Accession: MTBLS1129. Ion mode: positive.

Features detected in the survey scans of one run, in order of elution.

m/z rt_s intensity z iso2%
998.507 216 4.1e3 - -
736.835 216 3.3e3 - -
998.303 216 3.3e3 - -
895.401 216 2.8e3 - -
894.899 217 5.4e3 - -
894.651 217 5.1e3 2 -
742.438 217 3.2e3 - -
217.104 217 3.8e3 - -
998.696 217 3.7e3 - -
607.551 217 3.3e3 - -
149.059 217 1.3e4 - -
720.451 217 6.6e3 1 -
118.064 217 6.3e3 - -
295.049 217 4.7e3 - -
199.130 217 3.9e3 - -
607.302 217 2.8e3 - -
894.396 218 3.7e3 - -
767.478 218 2.8e3 - -
647.076 218 1.7e4 - -
861.427 218 1.4e4 3 -
656.059 218 6.2e3 2 -
525.051 218 4.1e3 - -
525.250 218 3.6e3 - -
742.422 218 3.3e3 - -
874.076 218 3.0e3 3 -
576.375 218 2.9e3 - -
233.202 218 1.1e4 - -
732.452 218 5.3e3 1 -
655.813 218 5.1e3 2 -
331.203 219 6.7e3 - -
768.421 219 5.1e3 - -
921.900 219 5.1e3 - -
922.111 219 4.0e3 - -
921.704 219 3.4e3 - -
768.253 219 5.4e3 3 -
922.303 219 2.7e3 - -
574.358 220 1.2e4 1 -
596.337 220 6.4e3 - -
884.682 221 8.5e3 - -
710.269 221 3.0e3 - -
540.353 221 1.9e4 1 -
255.942 221 1.4e4 - -
737.402 221 1.0e4 - -
522.341 221 9.9e3 1 -
884.880 221 8.7e3 - -
737.234 221 7.8e3 3 -
884.476 221 7.0e3 - -
737.736 221 5.6e3 - -
885.076 221 5.4e3 - -
737.068 221 4.2e3 - -
884.277 221 3.5e3 - -
885.278 221 3.5e3 - -
560.377 222 1.7e4 1 -
218.151 222 3.0e3 - -
219.896 223 2.8e3 - -
913.651 223 3.9e3 - -
903.910 223 3.7e3 - -
904.165 223 3.5e3 2 -
913.401 223 3.4e3 - -
199.189 224 3.1e3 - -
732.454 224 4.6e3 - -
282.907 224 3.1e3 - -
754.436 225 7.3e3 - -
567.027 225 2.7e3 - -
337.226 225 7.4e3 - -
326.083 226 2.2e4 1 29
124.086 226 3.2e3 - -
264.121 226 3.5e3 - -
786.603 226 2.9e3 - -
914.094 226 2.4e4 - -
761.913 226 2.4e4 - -
914.294 226 2.1e4 - -
913.890 226 1.9e4 1 -
761.743 226 1.8e4 3 -
914.493 226 1.5e4 - -
762.249 226 1.4e4 - -
761.584 226 1.1e4 - -
914.695 226 8.1e3 - -
913.692 226 7.2e3 - -
768.242 226 5.1e3 3 -
921.682 226 4.2e3 - -
921.883 226 4.1e3 - -
921.479 226 3.8e3 - -
768.069 226 3.7e3 3 -
893.501 226 3.0e3 - -
853.451 226 2.9e3 - -
762.577 227 4.8e3 - -
239.969 227 7.0e3 - -
401.115 227 3.0e3 - -
758.572 228 3.3e3 - -
782.572 228 4.9e3 - -
705.593 229 3.3e3 - -
742.433 229 7.5e3 - -
844.453 229 3.9e3 - -
204.174 229 2.9e3 - -
720.449 230 9.5e3 1 -
676.800 230 8.8e3 2 -
657.826 230 6.6e3 2 -
844.248 230 4.7e3 - -
844.051 230 4.1e3 - -
668.811 230 3.2e3 2 -
752.228 230 3.9e3 - -
783.571 231 3.5e3 - -
882.593 231 4.1e3 - -
950.793 231 6.9e3 - -
950.946 231 4.6e3 - -
882.948 231 4.3e3 - -
953.714 231 3.6e3 - -
772.425 232 6.3e3 - -
698.442 232 4.5e3 - -
574.358 232 2.8e3 - -
522.342 232 9.2e3 1 -
540.352 232 6.9e3 - -
817.336 232 8.5e3 - -
748.446 232 7.3e3 - -
899.041 233 1.0e4 - -
862.822 233 3.5e3 - -
782.566 234 7.9e3 - -
257.975 234 3.2e3 - -
723.587 234 2.9e3 - -
803.323 235 6.9e3 - -
678.053 235 5.0e3 - -
834.595 235 4.8e3 - -
726.966 235 5.0e3 - -
903.899 236 6.0e3 - -
693.869 236 4.9e3 - -
727.103 236 4.6e3 - -
808.568 236 4.0e3 - -
399.769 236 3.1e3 - -
760.586 236 1.5e4 - -
834.445 236 7.1e3 - -
942.696 236 5.9e3 - -
786.600 236 5.6e3 - -
714.486 236 4.6e3 - -
734.568 236 3.6e3 - -
962.502 237 5.1e3 - -
903.984 237 4.8e3 - -
883.410 237 5.0e3 - -
942.308 237 6.9e3 - -
775.130 237 5.4e3 - -
605.885 237 4.5e3 - -
617.147 237 4.0e3 - -
858.336 237 3.5e3 - -
606.129 238 7.5e3 - -
942.238 238 5.7e3 - -
783.578 238 3.8e3 - -
891.001 238 1.8e4 - -
628.148 238 4.5e3 - -
841.616 238 2.1e4 - -
688.823 238 9.9e3 - -
832.335 238 4.7e3 - -
639.153 238 4.6e3 - -
740.189 238 3.6e3 - -
797.374 239 1.7e4 - -
841.669 239 1.6e4 - -
946.626 239 1.4e4 1 -
898.937 239 5.5e3 - -
740.079 239 5.0e3 - -
803.318 239 4.8e3 - -
946.752 239 7.1e3 - -
843.674 239 6.5e3 - -
948.749 239 5.8e3 - -
650.162 239 5.8e3 - -
649.912 239 4.0e3 2 -
660.918 240 5.7e3 2 -
239.966 240 4.7e3 - -
761.049 240 3.7e3 - -
532.541 240 3.6e3 - -
671.923 240 6.2e3 2 -
542.337 240 3.5e3 - -
760.587 240 1.3e4 - -
672.174 240 8.7e3 - -
541.349 240 7.7e3 - -
723.388 240 6.7e3 - -
702.439 241 1.3e4 - -
540.352 241 9.9e3 - -
683.181 241 9.8e3 - -
682.930 241 7.1e3 2 -
550.152 241 6.8e3 - -
684.421 241 6.3e3 - -
551.143 241 5.4e3 - -
549.951 241 4.9e3 - -
550.353 241 4.9e3 - -
684.169 241 3.9e3 - -
905.236 241 3.0e3 - -
934.259 241 1.8e4 - -
794.326 241 1.6e4 - -
756.646 241 1.5e4 - -
694.188 241 1.2e4 - -
934.435 241 1.1e4 - -
558.957 241 1.1e4 - -
559.158 241 8.5e3 - -
694.441 241 8.5e3 - -
559.947 241 7.8e3 - -
559.746 241 6.3e3 - -
832.454 241 6.1e3 - -
695.424 241 5.9e3 - -
560.148 241 5.6e3 - -
936.436 241 5.2e3 - -
936.556 241 4.9e3 - -
167.011 241 3.2e3 - -
882.468 242 1.5e4 - -
567.761 242 1.4e4 - -
705.195 242 1.2e4 - -
567.963 242 1.0e4 - -
567.563 242 9.3e3 - -
568.552 242 8.8e3 - -
706.431 242 8.7e3 - -
704.943 242 8.1e3 - -
568.953 242 7.2e3 - -
706.181 242 5.4e3 - -
786.611 242 5.1e3 - -
569.752 242 4.9e3 - -
838.133 242 4.8e3 - -
893.175 242 4.5e3 - -
798.479 242 4.4e3 - -
577.760 242 1.1e4 - -
715.948 242 8.3e3 2 -
723.201 242 6.9e3 - -
949.254 242 6.2e3 1 -
949.597 242 4.7e3 - -
572.960 242 4.5e3 - -
576.569 242 1.9e4 - -
757.457 242 1.7e4 - -
577.557 242 1.4e4 1 -
716.198 242 1.4e4 2 -
576.768 242 1.4e4 - -
576.367 242 1.2e4 - -
577.359 242 1.1e4 - -
948.922 242 1.0e4 - -
717.439 242 8.1e3 - -
576.968 242 7.4e3 - -
577.959 242 6.1e3 - -
717.194 242 5.8e3 2 -
573.163 242 5.7e3 - -
585.974 242 4.6e3 - -
573.364 242 4.6e3 - -
732.450 242 4.2e3 - -
585.374 243 2.1e4 - -
585.574 243 1.8e4 - -
586.363 243 1.8e4 - -
727.206 243 1.6e4 2 -
585.172 243 1.5e4 - -
586.163 243 1.3e4 - -
586.565 243 1.2e4 - -
726.956 243 1.1e4 2 -
585.774 243 9.9e3 - -
728.445 243 8.5e3 2 -
728.197 243 8.4e3 2 -
581.967 243 7.8e3 - -
587.359 243 7.7e3 - -
586.763 243 7.1e3 - -
963.263 243 6.3e3 3 -
800.322 243 5.4e3 - -
587.559 243 5.3e3 - -
582.167 243 5.1e3 - -
582.958 243 4.0e3 - -
595.168 243 2.0e4 1 -
594.380 243 2.0e4 - -
738.214 243 1.6e4 2 -
595.371 243 1.6e4 - -
594.969 243 1.5e4 - -
594.579 243 1.1e4 - -
739.454 243 9.4e3 - -
739.200 243 8.1e3 2 -
595.570 243 7.6e3 - -
977.938 243 6.8e3 3 -
590.773 243 6.6e3 - -
590.975 243 5.5e3 - -
594.777 243 5.5e3 - -
979.929 243 4.6e3 - -
591.764 243 4.6e3 - -
781.862 243 3.5e3 - -
593.978 243 1.7e4 - -
750.458 243 1.2e4 - -
737.962 243 1.1e4 2 -
992.606 243 1.1e4 3 -
595.962 243 6.6e3 - -
739.966 243 5.7e3 - -
600.568 243 4.5e3 - -
257.975 243 3.2e3 - -
749.221 243 2.1e4 - -
602.782 243 2.0e4 - -
603.775 243 1.9e4 - -
604.175 243 1.8e4 - -
748.967 243 1.4e4 2 -
603.383 243 1.4e4 - -
604.375 243 1.1e4 - -
749.725 243 9.1e3 - -
750.210 243 8.8e3 2 -
599.576 243 7.6e3 - -
603.585 243 6.6e3 - -
596.364 243 6.3e3 - -
994.599 243 6.3e3 - -
599.778 243 6.1e3 - -
599.377 243 5.6e3 - -
272.933 243 5.5e3 - -
994.927 243 5.2e3 - -
611.587 244 2.2e4 - -
612.981 244 2.2e4 - -
612.191 244 2.0e4 - -
612.578 244 1.9e4 1 -
760.228 244 1.9e4 2 -
759.975 244 1.3e4 2 -
761.471 244 1.2e4 2 -
613.180 244 1.1e4 - -
608.384 244 9.6e3 - -
612.388 244 7.4e3 - -
608.584 244 7.4e3 - -
608.783 244 4.7e3 - -
613.382 244 4.6e3 - -
513.654 244 3.6e3 - -
772.472 244 1.4e4 2 -
621.985 244 1.2e4 - -
770.982 244 1.2e4 2 -
613.774 244 1.1e4 - -
617.189 244 1.0e4 - -
613.975 244 9.0e3 - -
621.196 244 9.0e3 - -
617.389 244 8.5e3 - -
772.224 244 8.4e3 2 -
520.990 244 6.1e3 - -
608.182 244 5.0e3 - -
609.373 244 5.0e3 - -
618.180 244 5.0e3 - -
751.690 244 4.0e3 - -
621.386 244 2.3e4 - -
771.237 244 2.0e4 2 -
620.993 244 2.0e4 - -
890.651 244 1.1e4 - -
631.584 244 1.0e4 - -
622.380 244 9.0e3 - -
528.330 244 8.3e3 3 -
527.672 244 6.3e3 - -
625.792 244 6.3e3 - -
626.395 244 6.1e3 - -
622.185 244 5.8e3 - -
520.826 244 5.2e3 3 -
524.666 244 3.9e3 - -
521.820 244 3.8e3 - -
782.239 245 2.3e4 2 -
630.192 245 2.2e4 - -
629.801 245 2.2e4 - -
781.988 245 1.6e4 2 -
630.789 245 1.4e4 - -
783.479 245 1.4e4 - -
631.183 245 1.3e4 - -
783.229 245 1.2e4 - -
625.992 245 1.1e4 - -
626.193 245 9.8e3 - -
761.211 245 9.7e3 2 -
630.000 245 8.4e3 - -
934.258 245 8.3e3 - -
527.507 245 7.7e3 - -
846.956 245 7.6e3 3 -
528.161 245 7.4e3 3 -
529.158 245 7.1e3 - -
783.981 245 6.7e3 - -
626.983 245 5.6e3 - -
639.797 245 5.2e3 - -
630.991 245 5.2e3 - -
762.715 245 5.1e3 - -
627.184 245 4.6e3 - -
793.245 245 2.3e4 - -
638.605 245 2.2e4 - -
535.669 245 1.5e4 - -
639.597 245 1.5e4 - -
792.994 245 1.3e4 2 -
639.992 245 1.1e4 - -
638.804 245 1.1e4 - -
634.999 245 1.0e4 - -
658.573 245 9.7e3 - -
534.842 245 9.4e3 3 -
536.496 245 8.2e3 - -
534.676 245 7.6e3 3 -
536.329 245 7.0e3 3 -
532.174 245 6.9e3 - -
634.594 245 6.0e3 - -
635.201 245 5.9e3 - -
643.398 245 5.5e3 - -
640.590 245 4.9e3 - -
804.505 245 2.4e4 - -
638.996 245 2.2e4 - -
805.746 245 1.6e4 - -
794.734 245 1.5e4 - -
542.839 245 1.4e4 3 -
535.502 245 1.1e4 3 -
647.609 245 1.0e4 - -
634.798 245 1.0e4 - -
805.995 245 9.7e3 - -
643.804 245 9.2e3 - -
542.015 245 8.9e3 3 -
544.002 245 8.3e3 - -
543.340 245 7.5e3 - -
539.512 245 6.8e3 - -
532.827 245 6.0e3 - -
532.996 245 6.0e3 - -
648.602 245 5.9e3 - -
649.395 245 5.8e3 - -
635.788 245 5.7e3 - -
